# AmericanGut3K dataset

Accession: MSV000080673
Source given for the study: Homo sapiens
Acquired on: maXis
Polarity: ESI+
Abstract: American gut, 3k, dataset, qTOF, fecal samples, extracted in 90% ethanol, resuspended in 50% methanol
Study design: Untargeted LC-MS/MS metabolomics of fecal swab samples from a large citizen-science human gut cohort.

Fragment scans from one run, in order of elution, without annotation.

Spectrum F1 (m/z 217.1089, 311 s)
STRONG (above 10% of base peak): [215.069, 212.106, 184.104, 204.068, 190.049, 206.055, 186.111]
WEAK (below 10%): [156.082, 128.951, 181.048]

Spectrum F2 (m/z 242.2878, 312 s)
STRONG (above 10% of base peak): [242.285, 226.183, 99.115, 236.942]
WEAK (below 10%): [151.009, 124.954, 184.112, 166.017, 238.064]

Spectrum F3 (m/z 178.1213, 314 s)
STRONG (above 10% of base peak): [178.125]
WEAK (below 10%): [131.084, 166.075, 119.052, 165.986, 153.983, 114.968]

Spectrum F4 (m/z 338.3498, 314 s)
STRONG (above 10% of base peak): [336.121]

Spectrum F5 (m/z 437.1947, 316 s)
STRONG (above 10% of base peak): [437.196, 425.517]
WEAK (below 10%): [268.934, 314.143, 350.834, 348.836, 411.064, 176.183, 331.217, 334.085]

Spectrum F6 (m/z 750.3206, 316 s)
STRONG (above 10% of base peak): [336.121, 437.192, 337.126, 338.128, 438.194]
WEAK (below 10%): [667.977, 356.003, 267.738, 590.982, 211.101]

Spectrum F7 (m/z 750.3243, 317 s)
STRONG (above 10% of base peak): [336.122, 437.197, 438.192, 337.124]
WEAK (below 10%): [359.279, 271.129]

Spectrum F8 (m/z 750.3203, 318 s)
STRONG (above 10% of base peak): [336.123, 437.198, 337.124]
WEAK (below 10%): [220.060, 643.006, 173.153, 354.124, 250.199, 297.129, 720.631]

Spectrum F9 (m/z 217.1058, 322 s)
STRONG (above 10% of base peak): [217.105]
WEAK (below 10%): [181.104, 200.117, 204.112, 117.013, 170.983, 140.916]

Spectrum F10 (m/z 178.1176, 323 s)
STRONG (above 10% of base peak): [119.050, 137.963, 106.992, 138.980, 145.064, 142.974, 149.060, 159.939, 165.970, 150.938]

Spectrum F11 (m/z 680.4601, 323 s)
STRONG (above 10% of base peak): [680.463, 336.126, 552.978, 355.176, 656.005, 636.993]
WEAK (below 10%): [228.997, 480.728, 367.191, 277.930]

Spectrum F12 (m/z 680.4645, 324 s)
STRONG (above 10% of base peak): [680.464, 336.118]
WEAK (below 10%): [296.199, 89.059, 214.156, 637.054, 619.992, 332.189, 539.300, 576.963]

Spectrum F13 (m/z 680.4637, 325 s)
STRONG (above 10% of base peak): [680.461]
WEAK (below 10%): [243.156, 309.130, 335.239, 671.717, 162.113, 605.690, 225.046, 230.919, 564.035]

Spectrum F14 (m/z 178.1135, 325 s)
STRONG (above 10% of base peak): [119.048, 163.010, 155.975, 116.997, 91.052, 159.118, 131.922]

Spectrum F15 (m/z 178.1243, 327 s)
STRONG (above 10% of base peak): [178.124]
WEAK (below 10%): [175.097, 91.056, 142.055, 121.100, 131.081]

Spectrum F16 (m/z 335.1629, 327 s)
STRONG (above 10% of base peak): [335.163]
WEAK (below 10%): [228.206, 308.092, 290.267, 115.999, 178.117, 307.139, 287.070, 81.069, 312.037]

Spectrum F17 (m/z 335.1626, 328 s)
STRONG (above 10% of base peak): [335.162]
WEAK (below 10%): [178.900, 107.088, 227.201, 319.218, 174.104, 94.875, 226.210, 257.068, 301.297]

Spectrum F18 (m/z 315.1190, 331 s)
STRONG (above 10% of base peak): [268.097, 269.099, 149.061, 184.114, 212.105, 93.069, 313.234, 225.041, 286.121, 253.249]

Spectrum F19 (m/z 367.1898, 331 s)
STRONG (above 10% of base peak): [367.189, 124.999, 225.121]
WEAK (below 10%): [247.816, 347.930, 293.211, 331.083, 318.389, 114.093, 211.066]

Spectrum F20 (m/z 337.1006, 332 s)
STRONG (above 10% of base peak): [335.160, 321.313, 319.348, 189.067, 91.056, 198.180, 313.194, 129.042, 313.035, 129.062]

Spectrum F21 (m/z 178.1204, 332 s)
STRONG (above 10% of base peak): [119.049, 117.072, 146.960, 91.051, 155.977, 155.934]

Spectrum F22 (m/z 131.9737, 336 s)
STRONG (above 10% of base peak): [86.097, 113.961]

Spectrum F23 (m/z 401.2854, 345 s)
STRONG (above 10% of base peak): [401.288, 359.126, 386.036]
WEAK (below 10%): [346.201, 359.211, 310.848, 342.914, 352.887, 380.808, 171.112]

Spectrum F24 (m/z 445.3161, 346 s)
STRONG (above 10% of base peak): [445.317, 361.271]
WEAK (below 10%): [400.821, 128.964, 121.101, 266.965, 195.096, 79.984, 373.230, 427.332]

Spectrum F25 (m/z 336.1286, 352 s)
STRONG (above 10% of base peak): [250.724, 137.134, 100.106, 190.157, 154.154, 95.085, 293.166, 133.086, 212.208, 298.066]

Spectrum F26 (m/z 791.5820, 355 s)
STRONG (above 10% of base peak): [273.838, 759.121, 773.580, 175.125, 336.124, 791.590, 676.979, 457.129, 521.459, 602.716]

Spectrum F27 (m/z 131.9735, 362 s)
STRONG (above 10% of base peak): [86.096]
WEAK (below 10%): [131.971, 87.099, 90.947, 97.992, 114.052]

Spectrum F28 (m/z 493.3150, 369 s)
STRONG (above 10% of base peak): [493.311, 175.148, 430.173, 133.091, 491.305, 99.080, 151.005, 449.003, 286.041, 403.671]

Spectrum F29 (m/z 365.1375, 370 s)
STRONG (above 10% of base peak): [365.135, 363.245]
WEAK (below 10%): [337.210, 279.925, 185.972, 227.210, 226.946, 362.158, 361.835, 206.926]

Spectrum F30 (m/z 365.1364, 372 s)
STRONG (above 10% of base peak): [365.135, 304.695, 350.301, 197.016, 260.050, 321.919, 341.238]
WEAK (below 10%): [317.965, 101.003, 323.148]

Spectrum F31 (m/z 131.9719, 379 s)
STRONG (above 10% of base peak): [86.095, 113.962]
WEAK (below 10%): [130.088]

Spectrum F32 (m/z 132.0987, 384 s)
STRONG (above 10% of base peak): [86.097, 132.101, 113.962, 107.015]
WEAK (below 10%): [97.028]

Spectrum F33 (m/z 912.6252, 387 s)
STRONG (above 10% of base peak): [912.631, 155.113, 298.934, 258.193, 427.212, 893.377, 763.704, 116.919, 278.010, 634.283]

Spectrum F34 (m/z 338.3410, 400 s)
STRONG (above 10% of base peak): [338.345, 153.136, 336.122, 308.163, 281.235]
WEAK (below 10%): [271.246, 139.148, 154.077, 138.126, 139.039]

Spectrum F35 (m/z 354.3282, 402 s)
STRONG (above 10% of base peak): [331.304, 161.093, 313.293, 319.300, 278.984, 346.022, 314.361, 138.900, 295.277, 89.060]

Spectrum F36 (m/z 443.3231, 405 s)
STRONG (above 10% of base peak): [410.659, 242.295, 87.044, 125.094, 235.094, 315.096, 347.027, 171.973, 198.068, 272.857]

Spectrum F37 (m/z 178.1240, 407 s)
STRONG (above 10% of base peak): [178.122, 119.047]
WEAK (below 10%): [97.078, 136.927]

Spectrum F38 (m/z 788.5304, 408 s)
STRONG (above 10% of base peak): [788.535, 87.045, 747.491, 101.098, 145.081, 422.378, 261.171, 228.140, 626.349, 175.129]

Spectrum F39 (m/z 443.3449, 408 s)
STRONG (above 10% of base peak): [117.092, 274.098, 317.135, 123.113, 338.760, 441.022, 235.134, 409.295, 179.116, 210.160]

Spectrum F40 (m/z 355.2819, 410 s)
STRONG (above 10% of base peak): [355.280, 331.306]
WEAK (below 10%): [332.300, 131.090, 314.294, 119.089, 333.282, 315.866, 88.074, 325.020]

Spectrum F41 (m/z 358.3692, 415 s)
STRONG (above 10% of base peak): [358.372, 356.286, 356.327]
WEAK (below 10%): [333.311, 355.281, 322.929, 276.898, 297.189, 179.089, 339.356]

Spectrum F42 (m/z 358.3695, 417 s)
STRONG (above 10% of base peak): [358.369, 356.275, 161.098, 325.979, 353.411]
WEAK (below 10%): [88.075, 133.101, 281.964, 290.090, 355.295]

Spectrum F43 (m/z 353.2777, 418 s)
STRONG (above 10% of base peak): [331.301, 332.314, 353.282, 349.310, 319.883, 95.017, 107.033, 93.038, 313.287, 75.027]

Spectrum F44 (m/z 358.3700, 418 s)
STRONG (above 10% of base peak): [358.367, 356.274, 214.870]
WEAK (below 10%): [356.307, 332.290, 263.073, 131.089, 335.208, 312.336, 333.296]

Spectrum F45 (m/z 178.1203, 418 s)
STRONG (above 10% of base peak): [178.123]
WEAK (below 10%): [128.948, 119.044, 158.147]

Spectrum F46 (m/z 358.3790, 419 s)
STRONG (above 10% of base peak): [356.286, 356.357, 356.085, 123.086, 277.970, 179.143, 139.113, 208.858, 319.226, 259.008]

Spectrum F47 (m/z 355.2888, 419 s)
STRONG (above 10% of base peak): [331.303, 332.305, 149.095, 95.015, 349.313, 219.159, 313.301, 79.021, 98.102, 341.103]

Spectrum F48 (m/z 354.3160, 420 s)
STRONG (above 10% of base peak): [331.302, 313.296, 77.004, 75.025, 230.142, 349.310, 197.117, 252.244, 132.992, 83.092]

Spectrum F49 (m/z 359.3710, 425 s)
STRONG (above 10% of base peak): [357.270, 359.372, 276.347, 302.046, 249.109, 357.224, 142.946, 301.258, 330.273, 341.356]

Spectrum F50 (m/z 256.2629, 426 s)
STRONG (above 10% of base peak): [256.265]
WEAK (below 10%): [235.869, 151.112, 159.084, 213.092, 80.946, 184.086]

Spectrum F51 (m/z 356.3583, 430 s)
STRONG (above 10% of base peak): [331.303, 338.342, 339.345, 75.025, 340.353, 255.105, 349.078, 129.082, 272.115, 100.077]

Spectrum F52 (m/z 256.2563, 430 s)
STRONG (above 10% of base peak): [136.127, 88.072, 189.130, 241.952, 124.053, 237.141, 222.890, 149.114]

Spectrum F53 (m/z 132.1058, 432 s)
STRONG (above 10% of base peak): [86.096]
WEAK (below 10%): [87.099]

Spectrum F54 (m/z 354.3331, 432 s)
STRONG (above 10% of base peak): [331.300, 332.307, 313.288, 352.359, 314.253, 117.073, 77.005, 349.311, 75.027]
WEAK (below 10%): [131.094]

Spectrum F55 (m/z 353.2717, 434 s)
STRONG (above 10% of base peak): [331.303, 313.294, 332.303, 335.285, 131.092, 135.085]
WEAK (below 10%): [93.036, 113.076, 149.107, 123.118]

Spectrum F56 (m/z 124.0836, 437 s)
STRONG (above 10% of base peak): [90.949, 81.066]

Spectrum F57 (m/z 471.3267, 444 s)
STRONG (above 10% of base peak): [471.330]
WEAK (below 10%): [354.179, 181.070, 355.027, 211.165, 425.318, 109.098, 267.271, 445.991, 117.091]

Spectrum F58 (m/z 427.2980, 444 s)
STRONG (above 10% of base peak): [427.301, 217.038, 425.265]
WEAK (below 10%): [245.187, 425.308, 175.132, 313.130, 302.109, 424.383, 410.435]

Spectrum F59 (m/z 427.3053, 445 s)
STRONG (above 10% of base peak): [427.301, 111.080, 273.159, 425.292, 336.306]
WEAK (below 10%): [193.103, 164.928, 178.894, 235.081, 425.252]

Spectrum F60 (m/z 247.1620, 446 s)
STRONG (above 10% of base peak): [124.086, 221.149, 212.145, 203.128, 215.155]
WEAK (below 10%): [230.153, 134.978, 85.942, 148.087, 210.117]
